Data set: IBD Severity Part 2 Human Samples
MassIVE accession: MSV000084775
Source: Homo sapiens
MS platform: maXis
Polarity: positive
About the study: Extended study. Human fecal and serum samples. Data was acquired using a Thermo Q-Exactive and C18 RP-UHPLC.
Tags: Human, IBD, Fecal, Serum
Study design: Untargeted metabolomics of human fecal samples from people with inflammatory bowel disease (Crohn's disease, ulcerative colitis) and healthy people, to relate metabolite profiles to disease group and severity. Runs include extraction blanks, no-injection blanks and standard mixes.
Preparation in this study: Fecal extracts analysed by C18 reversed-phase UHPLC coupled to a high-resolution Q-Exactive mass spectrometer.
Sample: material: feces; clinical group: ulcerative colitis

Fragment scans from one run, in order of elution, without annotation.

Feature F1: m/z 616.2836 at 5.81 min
m/z,INTENSITY [%]
81.0715,8.4
136.9219,24.0
149.1275,4.8
154.9329,13.5
161.1303,8.8
163.1447,4.5
164.9197,8.1
172.9422,8.2
177.9493,12.1
195.9593,22.5
208.9641,4.3
213.9700,26.5
215.9677,5.6
247.0943,4.3
393.9720,6.9
395.2256,67.8
396.2282,17.0
411.2191,6.4
413.2354,100.0
414.2375,28.6
429.2217,4.1
431.2482,24.6
432.2504,7.1
449.2656,4.3
477.9951,5.7
493.1935,71.8
494.1945,24.3
495.1953,4.1
511.2026,40.5
512.2105,9.6
540.0070,11.2
558.0189,4.1

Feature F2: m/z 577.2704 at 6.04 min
m/z,INTENSITY [%]
83.0860,3.9
110.1004,3.5
121.1018,6.8
136.9205,3.5
149.1315,7.1
163.1495,3.4
172.9454,3.5
345.0688,4.4
359.0804,4.7
361.0598,4.3
363.0853,6.6
397.2410,40.6
398.2439,11.0
399.2330,4.1
413.2428,5.5
415.2521,73.3
416.2524,17.8
417.1176,7.1
417.2520,6.2
432.1468,3.4
433.2638,20.6
434.2677,11.5
441.4070,3.8
495.2085,96.5
496.2111,28.3
497.2085,9.9
513.2166,100.0
514.2211,34.2
515.2200,5.6
531.2281,7.1
532.2437,3.8
557.1875,3.6

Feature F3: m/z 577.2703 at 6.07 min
m/z,INTENSITY [%]
107.0909,5.5
261.1149,7.0
278.9747,5.8
287.0251,6.4
349.0657,8.3
397.2410,34.6
398.2408,12.9
403.1135,7.1
413.2289,5.9
415.2534,59.7
416.2520,17.6
428.2175,6.4
433.2584,16.5
434.2703,8.4
435.2628,6.4
445.2241,9.0
485.1658,6.0
495.2112,100.0
496.2159,14.7
497.2050,6.4
513.2205,80.4
514.2279,27.0
515.2216,6.1
531.2378,13.1
537.2099,5.6
557.1754,7.8

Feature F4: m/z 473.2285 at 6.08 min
m/z,INTENSITY [%]
244.8784,6.5
409.2038,6.0
411.2507,7.3
413.2558,3.9
427.2178,58.3
428.2249,18.2
433.2185,8.5
436.2348,5.7
436.7202,4.1
445.2271,100.0
446.2273,40.7
447.2331,9.2
448.2505,3.9
463.2342,29.8
464.2444,6.2

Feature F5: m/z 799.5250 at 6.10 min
m/z,INTENSITY [%]
156.0759,5.4
411.2531,100.0
412.2515,37.3
437.2054,10.9

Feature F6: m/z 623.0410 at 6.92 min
m/z,INTENSITY [%]
269.9388,3.9
288.9312,6.4
289.9432,4.7
331.9528,12.3
351.9550,6.2
393.9735,13.6
395.9664,4.0
411.9857,4.1
413.9802,11.5
415.9711,12.2
416.9584,5.3
455.9859,13.1
456.9904,4.0
457.9864,4.4
475.9944,18.1
477.9927,37.3
478.9816,4.2
496.0001,4.3
540.0052,100.0
541.0081,12.7
558.0207,32.3

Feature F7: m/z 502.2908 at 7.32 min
m/z,INTENSITY [%]
397.2416,29.0
398.2461,6.2
399.2422,3.1
415.2501,62.8
416.2591,14.0
417.2502,3.9
433.2617,73.9
434.2680,22.7
435.2649,2.9
436.2795,2.3
451.2728,100.0
452.2780,32.9
453.2827,5.6
469.2896,3.7

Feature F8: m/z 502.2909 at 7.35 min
m/z,INTENSITY [%]
367.6869,5.1
397.2433,39.1
398.2434,13.5
399.2401,5.6
415.2512,72.8
416.2525,24.8
417.2562,4.2
433.2618,89.2
434.2640,28.1
435.2596,5.0
451.2736,100.0
452.2762,40.2
453.2795,4.5
455.2688,7.1
469.2850,5.9
470.2895,4.2
499.3919,3.1

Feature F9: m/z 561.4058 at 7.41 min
m/z,INTENSITY [%]
561.3964,100.0

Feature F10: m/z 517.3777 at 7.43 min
m/z,INTENSITY [%]
413.2286,70.3
447.2528,100.0

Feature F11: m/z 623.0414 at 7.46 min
m/z,INTENSITY [%]
331.9561,7.4
351.9624,4.2
393.9727,18.2
413.9744,7.8
415.9697,15.1
455.9930,11.4
457.9750,5.0
475.9930,19.7
477.9929,34.8
540.0054,100.0
541.0078,14.6
558.0178,30.8
602.0298,4.5

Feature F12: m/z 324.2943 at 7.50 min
m/z,INTENSITY [%]
62.0602,25.9
65.0398,8.0
67.0547,65.8
68.0579,6.4
69.0713,17.2
77.0371,5.5
79.0544,54.4
80.0575,4.2
81.0697,100.0
83.0472,3.9
83.0845,8.7
91.0547,22.8
93.0693,28.0
94.0724,5.2
95.0854,77.4
96.0896,10.1
97.0633,7.7
97.0997,8.7
98.0586,8.7
105.0705,24.7
107.0860,13.1
109.1012,39.5
112.0772,6.5
119.0857,15.6
121.0987,15.2
123.1162,15.4
131.0848,4.7
133.1016,11.6
135.1163,9.1
137.1314,8.0
144.1001,6.5
147.1162,13.0
161.1331,5.7
175.1468,6.3
306.2802,28.4
307.2659,8.3

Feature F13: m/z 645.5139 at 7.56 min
m/z,INTENSITY [%]
272.9360,2.3
345.2367,100.0
346.2403,18.8
346.2719,13.9
347.2644,2.7
357.2325,4.6
359.2281,2.3
360.2269,2.7
361.2199,8.2
362.2205,2.8
377.2462,2.7
625.5027,3.2

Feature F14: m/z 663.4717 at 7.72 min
m/z,INTENSITY [%]
195.0089,5.6
217.9286,4.6
663.4669,100.0

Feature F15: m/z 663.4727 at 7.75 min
m/z,INTENSITY [%]
306.1834,4.7
308.0702,4.8
343.2227,47.2
344.2254,11.1
355.2215,5.6
361.2953,4.8
363.2181,4.6
379.1903,5.2
663.4629,100.0

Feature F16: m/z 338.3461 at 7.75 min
m/z,INTENSITY [%]
83.0845,80.4
95.0854,46.1
123.0141,57.0
123.1160,53.1
141.1261,50.0
153.0576,100.0
161.0507,61.7
169.0520,73.4
179.0735,49.2
184.1093,52.3
187.0661,69.5
213.1044,50.0
217.1140,75.8
219.1244,59.4
237.1440,67.2
253.1226,60.9

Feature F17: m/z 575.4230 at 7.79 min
m/z,INTENSITY [%]
389.0524,100.0

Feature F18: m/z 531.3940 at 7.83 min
m/z,INTENSITY [%]
413.2358,66.4
420.2477,75.0
449.2548,100.0

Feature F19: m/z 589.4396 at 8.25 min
m/z,INTENSITY [%]
64.9786,75.9
357.2896,100.0
429.6649,70.1
476.2112,77.0
526.9200,70.1

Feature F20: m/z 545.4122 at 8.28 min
m/z,INTENSITY [%]
93.8223,100.0
262.9222,41.8

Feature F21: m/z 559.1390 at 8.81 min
m/z,INTENSITY [%]
158.9627,100.0
184.8955,96.4
223.0728,82.2

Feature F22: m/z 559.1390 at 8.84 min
m/z,INTENSITY [%]
73.0474,3.3
80.9476,4.6
159.8652,2.2
209.0743,2.7
223.0614,3.0
285.0074,3.6
559.1310,100.0

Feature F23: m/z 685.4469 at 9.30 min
m/z,INTENSITY [%]
82.9458,90.3
184.8924,86.1
243.8475,100.0
285.8197,82.0
399.2125,94.4

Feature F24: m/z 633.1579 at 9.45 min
m/z,INTENSITY [%]
123.9425,5.7
225.0682,5.6
235.0892,6.9
346.7803,5.2
505.2421,7.0
633.1492,100.0

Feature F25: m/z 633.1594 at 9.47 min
m/z,INTENSITY [%]
73.0454,15.9
147.0044,18.2
184.8903,53.9
223.0652,54.7
225.0316,26.3
225.0650,18.2
281.0542,27.4
285.0114,43.3
286.0098,22.4
287.0084,58.1
300.0645,44.1
301.0591,34.7
343.0148,19.6
355.0682,36.0
357.0703,100.0
359.0233,15.9
359.0671,18.7
361.0230,16.2
431.0826,22.4

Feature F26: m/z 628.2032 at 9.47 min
m/z,INTENSITY [%]
73.0464,10.9
149.0432,6.6
167.0551,4.9
207.0350,4.8
223.0642,44.5
224.0621,6.1
225.0382,10.2
227.0388,6.7
237.1098,6.7
266.9990,9.3
268.0017,4.9
281.0525,10.5
285.0084,28.5
286.0112,5.9
297.0973,4.5
298.0869,3.8
299.0629,40.7
300.0634,10.2
355.0714,100.0
356.0714,35.5
357.0674,17.7
359.0302,20.6
360.0312,5.6
361.0413,4.0
371.0995,16.5
372.1005,8.3
373.1010,4.8
429.0880,13.8
445.1112,4.7
625.3337,3.9

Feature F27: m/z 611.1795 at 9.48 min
m/z,INTENSITY [%]
73.0477,9.3
147.0658,7.3
149.0458,6.7
167.0567,5.7
207.0324,7.3
223.0637,39.5
224.0705,9.6
225.0405,14.8
266.9938,9.1
267.9991,5.9
268.9975,6.2
281.0510,12.5
282.0577,6.1
284.8135,4.9
285.0095,46.6
286.0122,13.7
287.0017,8.6
299.0620,19.8
301.0606,4.3
303.0138,8.8
341.0178,17.2
342.0168,4.8
355.0687,100.0
356.0670,31.0
357.0345,4.5
357.0693,21.6
358.0652,5.7
359.0271,28.3
360.0287,7.5
361.0196,4.8
371.1007,48.6
373.0791,7.6
429.0868,7.3
430.0898,5.2

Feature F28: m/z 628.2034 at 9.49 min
m/z,INTENSITY [%]
150.0464,6.6
167.0542,8.3
223.0633,55.2
225.0470,15.7
226.0447,10.0
227.0256,6.6
256.7899,6.9
266.9937,7.4
281.0510,19.8
282.0483,7.0
285.0105,41.9
297.0829,19.1
299.0607,38.6
300.0643,13.7
301.0569,9.9
303.0146,7.0
341.0199,15.1
355.0670,100.0
356.0691,44.6
357.0690,34.1
359.0248,25.8
371.1086,16.5
372.1053,13.2
373.1033,13.3
429.0884,11.3
431.0880,6.2
447.1134,6.5

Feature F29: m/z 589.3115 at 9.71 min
m/z,INTENSITY [%]
90.9762,7.0
123.0398,4.4
179.1061,3.9
226.9507,4.8
242.8471,8.6
284.8166,5.8
299.1383,23.3
301.1538,100.0
302.1546,27.7
346.7900,3.7
587.5385,4.2

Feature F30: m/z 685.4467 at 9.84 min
m/z,INTENSITY [%]
82.9453,79.3
115.9633,100.0
135.0802,75.9
158.9612,83.9
284.8047,82.8
369.1929,74.7

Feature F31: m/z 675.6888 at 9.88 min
m/z,INTENSITY [%]
80.9471,6.6
81.0700,5.3
83.0859,11.5
109.0984,7.4
123.0447,6.3
177.1668,5.7
193.0818,7.1
197.0838,5.8
254.2512,10.4
269.0017,5.2
282.2794,8.4
284.8173,6.0
303.3048,18.8
321.3155,13.5
322.3169,13.0
338.3408,100.0
339.3482,15.3
340.3573,5.4

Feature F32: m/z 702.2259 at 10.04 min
m/z,INTENSITY [%]
80.9471,9.8
167.0505,11.3
183.0716,9.8
184.8905,17.3
217.0771,10.2
223.0639,19.0
225.0424,34.8
226.0538,10.3
281.0506,22.2
287.0023,9.0
297.0773,17.8
299.0599,42.1
344.7805,9.4
355.0714,100.0
356.0728,44.4
357.0673,16.5
359.0287,26.0
360.0262,19.7
361.0212,18.4
371.1020,39.7
372.1004,21.3
373.1022,9.7
429.0888,58.9
430.0935,15.9
431.0889,11.3
445.1222,13.5
451.2672,9.2

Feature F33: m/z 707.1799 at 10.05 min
m/z,INTENSITY [%]
73.0468,21.8
206.8912,17.3
223.0648,26.6
224.0670,28.4
225.0482,21.5
282.0511,17.6
283.0529,51.3
299.0638,65.7
299.8827,17.9
301.0605,29.8
341.0291,17.0
346.7887,27.7
355.0693,100.0
356.0686,51.9
357.0637,94.6
358.0669,29.2
359.0318,18.5
360.0217,27.2
361.0266,32.8
371.1033,47.7
372.1030,44.2
373.0988,32.5
374.1062,28.6
431.0841,28.4
432.0985,17.6
552.3240,18.5
607.3937,28.9
645.4026,17.0
664.4631,39.4

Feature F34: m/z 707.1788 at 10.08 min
m/z,INTENSITY [%]
223.0624,1.3
224.0682,1.6
225.0597,0.7
252.8794,1.1
264.9027,1.0
267.1228,0.8
283.0506,1.5
286.0073,1.2
287.0100,1.0
299.0658,1.6
311.1512,0.9
343.0171,0.8
355.0695,2.0
356.0708,1.9
357.0687,2.9
358.0710,1.0
359.0289,0.9
360.0296,1.8
361.0301,1.1
429.0844,0.8
431.0839,1.6
431.3419,0.8
496.2613,0.7
663.4479,1.5
705.3431,0.7
707.1698,100.0

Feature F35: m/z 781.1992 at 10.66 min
m/z,INTENSITY [%]
80.9469,13.1
123.0399,8.1
149.0431,11.1
197.0881,8.8
281.0528,14.9
283.0497,15.9
285.0118,25.2
297.0858,16.4
299.0684,27.3
300.0655,17.7
341.0209,14.7
342.0218,8.5
352.7945,8.6
355.0664,100.0
356.0728,61.7
357.0689,38.1
358.0757,15.3
359.0305,16.1
359.0603,11.7
360.0230,14.2
361.0182,10.4
363.0237,8.6
371.1086,27.0
372.0971,24.5
373.0970,28.0
374.1007,14.9
376.0888,9.7
429.0834,8.6
430.0872,13.1
431.0904,21.2
433.0851,18.2
445.1265,10.3
447.1202,10.7
719.5376,9.2

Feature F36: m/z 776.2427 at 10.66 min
m/z,INTENSITY [%]
73.0458,18.3
91.0569,5.6
167.0602,6.2
216.9263,9.6
223.0631,36.4
225.0578,8.8
281.0502,26.0
281.1760,5.5
282.0510,6.9
285.0147,11.7
286.0156,5.5
297.0817,22.0
299.0610,36.7
300.0647,5.9
301.0612,7.8
341.0216,7.9
343.0156,7.4
355.0688,100.0
356.0704,40.4
357.0663,20.1
359.0278,31.8
360.0266,18.3
361.0241,6.1
371.1012,76.1
372.1002,37.4
373.0949,13.1
415.0331,12.3
429.0866,36.0
430.0892,24.5
431.0848,15.3
445.1258,12.2
446.1148,11.8
475.2722,5.9
503.1109,10.1
504.0974,6.1
731.4648,6.1

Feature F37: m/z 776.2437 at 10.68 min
m/z,INTENSITY [%]
73.0471,15.5
149.0447,5.2
167.0536,4.2
184.8923,3.6
223.0638,18.6
224.0686,3.7
239.0965,5.0
266.9973,4.8
281.0515,13.9
282.0515,4.9
285.0115,10.9
297.0851,15.8
299.0638,29.2
300.0637,5.7
301.0532,3.7
341.0180,10.8
343.0188,5.5
355.0708,100.0
356.0709,28.1
357.0667,12.9
358.0681,3.8
359.0257,21.2
360.0311,8.8
361.0337,5.2
371.1009,31.3
372.0998,12.0
373.1029,12.8
374.0977,4.0
415.0311,4.3
429.0866,22.4
430.0897,14.0
431.0885,4.9
445.1241,13.4
446.1174,5.5
503.1093,5.3
772.6733,4.0

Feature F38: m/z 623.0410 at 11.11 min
m/z,INTENSITY [%]
80.9466,5.4
82.9453,6.6
90.9772,12.3
184.8900,5.7
208.8943,5.2
226.9522,6.5
247.9324,4.9
269.9363,7.6
287.9470,9.0
310.9962,7.0
331.9517,8.8
332.9418,6.3
351.9549,5.0
393.9728,12.8
413.9771,9.1
415.9722,21.2
455.9851,17.0
476.0018,20.2
477.9893,46.8
478.9883,7.8
540.0060,100.0
541.0083,19.4
558.0164,29.9
602.0512,6.9
621.4162,6.1

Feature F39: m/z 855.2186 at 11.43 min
m/z,INTENSITY [%]
208.9148,20.8
216.9216,35.9
225.0649,35.2
226.9497,59.8
297.0839,24.6
300.0607,24.6
309.1283,23.6
330.8419,21.8
354.8900,25.0
355.0687,100.0
356.0671,87.6
357.0669,48.2
358.0657,37.7
371.1027,85.2
373.0957,52.5
374.0990,32.4
375.0796,21.1
429.0854,26.4
431.0943,39.1
445.1044,26.7
446.1178,25.7

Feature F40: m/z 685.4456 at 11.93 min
m/z,INTENSITY [%]
80.9477,5.9
82.9451,6.0
90.9767,6.3
123.0409,9.8
158.9605,8.2
184.8868,5.2
216.9184,14.1
226.9499,22.6
315.1912,5.1
342.8728,6.3
351.1854,5.9
359.0158,4.9
625.5303,5.6
685.4355,100.0
